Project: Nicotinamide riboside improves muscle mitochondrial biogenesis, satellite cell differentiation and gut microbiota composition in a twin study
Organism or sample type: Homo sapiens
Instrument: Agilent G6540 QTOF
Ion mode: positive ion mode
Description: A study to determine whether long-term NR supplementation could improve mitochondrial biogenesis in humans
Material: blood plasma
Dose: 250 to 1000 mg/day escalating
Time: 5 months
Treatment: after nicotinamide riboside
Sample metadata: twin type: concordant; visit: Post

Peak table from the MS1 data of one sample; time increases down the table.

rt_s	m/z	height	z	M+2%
385	1429.001	4.3e2	-	-
385	178.106	4.3e2	-	-
385	303.024	4.2e2	-	-
385	363.308	3.8e2	-	-
386	1036.031	1.6e3	-	-
386	1435.959	9.8e2	-	-
386	303.027	6.6e2	-	-
386	1075.976	4.8e2	-	-
386	149.024	4.5e2	-	-
386	1059.512	4.5e2	1	-
386	322.289	4.3e2	-	-
386	1234.013	4.0e2	-	-
387	345.022	2.1e3	-	-
387	1436.957	1.7e3	1	87
387	1405.019	1.0e3	1	103
387	1382.036	7.9e2	-	-
387	1035.029	7.8e2	-	-
387	331.053	6.8e2	-	-
387	72.080	6.6e2	-	-
387	1434.960	6.1e2	-	-
387	1404.015	5.9e2	-	-
387	1048.509	4.9e2	-	-
387	1381.041	4.8e2	-	-
387	1087.961	4.4e2	-	-
387	1420.990	4.1e2	2	-
387	1422.991	3.8e2	-	-
387	1383.035	1.7e3	1	99
387	132.065	1.3e3	-	-
387	690.024	1.2e3	-	-
387	1091.946	8.4e2	1	61
387	114.055	8.2e2	-	-
387	150.075	8.1e2	-	-
387	226.160	6.5e2	-	-
387	302.020	6.5e2	-	-
387	675.675	5.5e2	-	-
387	1232.513	5.3e2	2	-
387	282.278	4.3e2	-	-
387	729.972	4.3e2	-	-
387	1057.004	3.9e2	-	-
387	876.016	3.8e2	2	-
388	336.319	7.2e2	-	-
388	787.953	6.6e2	1	-
388	395.356	6.2e2	-	-
388	468.090	5.7e2	-	-
388	712.006	5.3e2	-	-
388	1093.965	5.1e2	-	-
388	247.092	5.1e2	-	-
388	142.097	4.7e2	-	-
389	1059.007	1.4e3	-	-
389	344.015	1.0e3	-	-
389	227.174	7.5e2	-	-
389	146.080	4.8e2	-	-
389	639.106	4.4e2	-	-
389	1090.950	4.1e2	-	-
389	358.094	3.9e2	-	-
389	1440.968	3.9e2	-	-
389	351.332	3.8e2	-	-
389	130.159	2.0e3	-	-
389	713.001	1.1e3	-	-
389	695.030	8.5e2	-	-
389	370.000	8.0e2	-	-
389	428.337	6.2e2	-	-
389	141.065	6.2e2	-	-
389	1080.988	4.8e2	-	-
389	1427.997	4.7e2	-	-
389	180.085	4.2e2	-	-
389	322.282	4.2e2	-	-
390	487.947	1.5e3	1	-
390	381.986	7.8e2	-	-
390	1058.013	6.6e2	-	-
390	786.951	6.5e2	-	-
390	347.316	5.5e2	-	-
390	382.992	5.4e2	-	-
390	1076.984	4.7e2	-	-
390	312.326	7.1e2	-	-
390	1081.991	7.0e2	-	-
390	232.013	6.0e2	-	-
390	131.162	4.5e2	-	-
390	203.065	3.9e2	-	-
390	354.340	3.7e2	-	-
391	736.990	1.0e3	1	-
391	735.984	1.0e3	-	-
391	244.190	7.6e2	-	-
391	251.184	5.1e2	-	-
391	734.982	5.0e2	-	-
391	789.991	4.3e2	-	-
391	125.070	3.7e2	-	-
392	139.123	1.1e3	-	-
392	181.132	4.6e2	-	-
392	141.102	4.3e2	-	-
392	809.931	4.2e2	-	-
392	436.343	8.7e2	-	-
392	116.070	7.9e2	-	-
392	102.055	6.6e2	-	-
392	428.387	4.0e2	-	-
393	544.093	1.5e3	-	-
393	868.122	1.4e3	1	-
393	867.115	1.1e3	-	-
393	889.094	9.0e2	-	-
393	543.088	8.7e2	-	-
